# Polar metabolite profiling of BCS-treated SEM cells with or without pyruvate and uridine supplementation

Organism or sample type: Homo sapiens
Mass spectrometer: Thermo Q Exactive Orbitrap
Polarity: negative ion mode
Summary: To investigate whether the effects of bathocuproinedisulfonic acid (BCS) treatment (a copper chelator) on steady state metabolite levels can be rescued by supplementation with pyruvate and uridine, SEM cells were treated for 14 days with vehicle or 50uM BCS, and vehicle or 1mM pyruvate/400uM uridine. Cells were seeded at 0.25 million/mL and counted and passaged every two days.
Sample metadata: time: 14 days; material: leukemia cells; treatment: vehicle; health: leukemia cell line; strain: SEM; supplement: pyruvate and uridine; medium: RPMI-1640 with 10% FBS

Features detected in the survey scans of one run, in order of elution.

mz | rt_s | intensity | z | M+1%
201.040 | 471 | 1.3e5 | - | -
397.079 | 471 | 1.2e5 | 1 | 21
163.061 | 471 | 1.1e5 | - | -
80.917 | 471 | 1.1e5 | - | -
78.919 | 471 | 9.8e4 | - | -
441.049 | 471 | 8.9e4 | - | -
199.098 | 471 | 7.8e4 | - | -
361.039 | 471 | 7.6e4 | - | -
87.020 | 471 | 6.6e4 | - | -
101.061 | 473 | 2.7e5 | - | -
382.063 | 473 | 1.8e5 | - | -
578.931 | 473 | 1.2e5 | 1 | 41
313.004 | 473 | 8.2e4 | - | -
93.019 | 473 | 7.8e4 | - | -
197.994 | 473 | 7.0e4 | - | -
271.949 | 473 | 6.7e4 | - | -
160.025 | 473 | 6.4e4 | - | -
404.044 | 474 | 1.1e5 | - | -
427.053 | 474 | 6.0e5 | - | -
379.069 | 474 | 2.2e5 | - | -
426.057 | 474 | 1.4e5 | - | -
185.987 | 474 | 1.3e5 | - | -
399.041 | 474 | 1.3e5 | - | -
197.977 | 474 | 1.1e5 | - | -
396.970 | 474 | 1.0e5 | - | -
205.160 | 474 | 1.0e5 | - | -
86.025 | 474 | 9.2e4 | - | -
425.038 | 474 | 8.0e4 | - | -
419.988 | 474 | 8.0e4 | - | -
133.087 | 474 | 6.7e4 | - | -
191.011 | 474 | 6.6e4 | - | -
270.008 | 476 | 9.5e4 | - | -
189.004 | 476 | 5.0e5 | - | -
381.031 | 476 | 3.2e5 | - | -
563.949 | 476 | 1.7e5 | - | -
116.983 | 476 | 1.6e5 | - | -
131.035 | 476 | 1.4e5 | - | -
351.074 | 476 | 1.1e5 | - | -
136.033 | 476 | 1.1e5 | - | -
159.066 | 476 | 1.0e5 | - | -
130.998 | 476 | 9.6e4 | - | -
295.885 | 476 | 9.1e4 | - | -
126.020 | 476 | 7.5e4 | - | -
351.038 | 476 | 7.1e4 | - | -
191.039 | 478 | 2.4e5 | - | -
477.069 | 478 | 1.0e5 | - | -
247.994 | 478 | 9.4e4 | - | -
298.047 | 479 | 8.0e4 | - | -
321.985 | 481 | 1.5e6 | - | -
395.173 | 481 | 1.5e6 | - | -
154.985 | 481 | 1.5e6 | - | -
812.924 | 481 | 1.2e6 | - | -
277.995 | 481 | 1.2e6 | - | -
302.052 | 481 | 9.9e5 | - | -
172.023 | 481 | 9.8e5 | - | -
96.970 | 481 | 9.2e5 | - | -
380.986 | 481 | 8.7e5 | - | -
330.046 | 481 | 5.7e5 | - | -
416.946 | 481 | 5.6e5 | - | -
321.000 | 481 | 5.5e5 | - | -
584.976 | 481 | 4.2e5 | - | -
362.053 | 481 | 3.7e5 | - | -
341.975 | 481 | 3.4e5 | - | -
625.952 | 481 | 3.3e5 | - | -
220.179 | 481 | 3.3e5 | - | -
410.959 | 481 | 3.2e5 | - | -
108.004 | 481 | 2.9e5 | - | -
333.019 | 481 | 2.8e5 | - | -
300.036 | 481 | 2.5e5 | - | -
407.028 | 481 | 2.2e5 | - | -
322.004 | 481 | 2.0e5 | - | -
303.036 | 481 | 1.9e5 | - | -
245.015 | 482 | 8.4e4 | - | -
362.041 | 482 | 1.3e6 | - | -
207.015 | 482 | 2.8e5 | - | -
379.033 | 482 | 1.9e5 | - | -
264.160 | 482 | 1.7e5 | - | -
608.976 | 482 | 1.6e5 | - | -
165.019 | 484 | 2.3e5 | - | -
287.052 | 484 | 9.3e4 | - | -
405.028 | 484 | 8.1e4 | - | -
364.041 | 485 | 4.0e5 | - | -
378.049 | 485 | 2.8e5 | - | -
393.049 | 485 | 9.5e4 | - | -
380.052 | 485 | 7.1e5 | - | -
353.008 | 485 | 2.7e5 | 1 | 11
87.045 | 485 | 2.4e5 | - | -
136.040 | 485 | 1.5e5 | - | -
397.007 | 485 | 9.5e4 | - | -
151.994 | 485 | 8.8e4 | - | -
185.082 | 485 | 8.7e4 | - | -
262.018 | 485 | 8.1e4 | - | -
349.014 | 486 | 4.8e5 | 1 | 16
377.055 | 486 | 8.0e4 | - | -
197.808 | 487 | 4.0e5 | - | -
305.024 | 487 | 2.5e5 | - | -
266.998 | 487 | 1.8e5 | - | -
220.983 | 487 | 1.7e5 | - | -
449.069 | 487 | 1.5e5 | - | -
423.039 | 487 | 1.2e5 | - | -
359.048 | 487 | 1.2e5 | - | -
143.071 | 487 | 1.1e5 | - | -
123.009 | 487 | 1.1e5 | - | -
371.066 | 487 | 9.6e4 | - | -
98.025 | 487 | 9.2e4 | - | -
283.046 | 487 | 7.3e4 | - | -
354.067 | 487 | 7.2e4 | - | -
343.029 | 487 | 6.5e4 | - | -
149.009 | 487 | 6.5e4 | - | -
257.041 | 488 | 4.9e5 | 1 | 12
377.034 | 488 | 2.5e5 | - | -
112.988 | 488 | 8.4e5 | - | -
365.054 | 488 | 5.9e5 | 1 | 14
163.017 | 488 | 4.3e5 | - | -
195.051 | 488 | 3.9e5 | - | -
167.021 | 488 | 3.5e5 | - | -
421.073 | 488 | 2.4e5 | 1 | 21
163.079 | 488 | 1.8e5 | - | -
162.968 | 488 | 1.7e5 | - | -
171.103 | 488 | 1.4e5 | - | -
364.056 | 488 | 1.4e5 | - | -
366.970 | 488 | 1.1e5 | - | -
114.019 | 488 | 9.1e4 | - | -
111.020 | 488 | 8.2e4 | - | -
459.025 | 488 | 8.2e4 | - | -
88.012 | 488 | 7.9e4 | - | -
441.050 | 488 | 7.7e4 | - | -
369.013 | 489 | 5.1e5 | 1 | 18
373.062 | 489 | 2.9e5 | 1 | 16
291.053 | 489 | 2.5e5 | - | -
446.990 | 489 | 2.4e5 | 1 | 35
367.069 | 489 | 1.8e5 | - | -
331.049 | 489 | 6.5e4 | - | -
336.062 | 490 | 1.1e6 | - | -
211.001 | 490 | 5.1e5 | - | -
349.039 | 490 | 4.5e5 | - | -
195.811 | 490 | 3.0e5 | - | -
353.036 | 490 | 1.8e5 | - | -
395.044 | 490 | 1.4e5 | - | -
394.008 | 490 | 1.1e5 | - | -
118.014 | 490 | 9.9e4 | - | -
135.971 | 490 | 9.4e4 | - | -
467.079 | 490 | 7.7e4 | - | -
395.064 | 490 | 7.5e4 | - | -
293.069 | 490 | 7.5e4 | - | -
365.013 | 490 | 7.1e4 | - | -
149.045 | 490 | 6.7e4 | - | -
371.029 | 490 | 6.5e4 | - | -
299.062 | 491 | 2.8e5 | - | -
315.033 | 491 | 2.7e5 | - | -
189.021 | 491 | 1.5e5 | - | -
173.082 | 491 | 1.4e5 | - | -
382.982 | 491 | 9.1e4 | - | -
353.089 | 491 | 7.5e4 | - | -
535.052 | 491 | 7.1e4 | - | -
350.993 | 491 | 7.0e4 | - | -
321.064 | 491 | 6.9e4 | - | -
158.127 | 491 | 6.8e4 | - | -
143.035 | 491 | 6.7e4 | - | -
307.085 | 492 | 7.4e4 | - | -
75.009 | 493 | 1.0e6 | - | -
380.986 | 493 | 5.5e5 | - | -
339.075 | 493 | 5.2e5 | 1 | 12
357.068 | 493 | 3.4e5 | - | -
329.073 | 493 | 2.8e5 | - | -
163.015 | 493 | 1.8e5 | - | -
138.002 | 493 | 1.5e5 | - | -
326.073 | 493 | 1.3e5 | - | -
381.985 | 493 | 1.1e5 | - | -
382.080 | 493 | 1.1e5 | - | -
376.050 | 493 | 1.0e5 | - | -
518.963 | 493 | 8.4e4 | - | -
338.973 | 493 | 7.0e4 | - | -
402.108 | 493 | 6.7e4 | - | -
291.160 | 493 | 6.5e4 | - | -
257.981 | 494 | 9.0e5 | - | -
260.992 | 494 | 2.0e5 | - | -
349.058 | 494 | 1.2e5 | - | -
308.067 | 494 | 1.6e6 | - | -
89.024 | 494 | 1.5e6 | - | -
364.991 | 494 | 8.9e5 | - | -
263.058 | 494 | 8.5e5 | 1 | 7
380.064 | 494 | 8.0e5 | - | -
341.018 | 494 | 5.3e5 | 1 | 10
313.023 | 494 | 3.4e5 | - | -
383.064 | 494 | 3.1e5 | 1 | 16
155.000 | 494 | 3.1e5 | - | -
162.839 | 494 | 2.2e5 | - | -
241.012 | 494 | 2.2e5 | - | -
101.005 | 494 | 2.1e5 | - | -
259.985 | 494 | 2.1e5 | - | -
162.041 | 494 | 2.1e5 | - | -
262.061 | 494 | 1.7e5 | - | -
148.994 | 494 | 1.5e5 | - | -
220.179 | 494 | 1.5e5 | - | -
276.987 | 494 | 1.4e5 | - | -
277.056 | 494 | 1.3e5 | - | -
357.056 | 494 | 1.3e5 | - | -
249.042 | 494 | 1.2e5 | - | -
133.014 | 494 | 1.1e5 | - | -
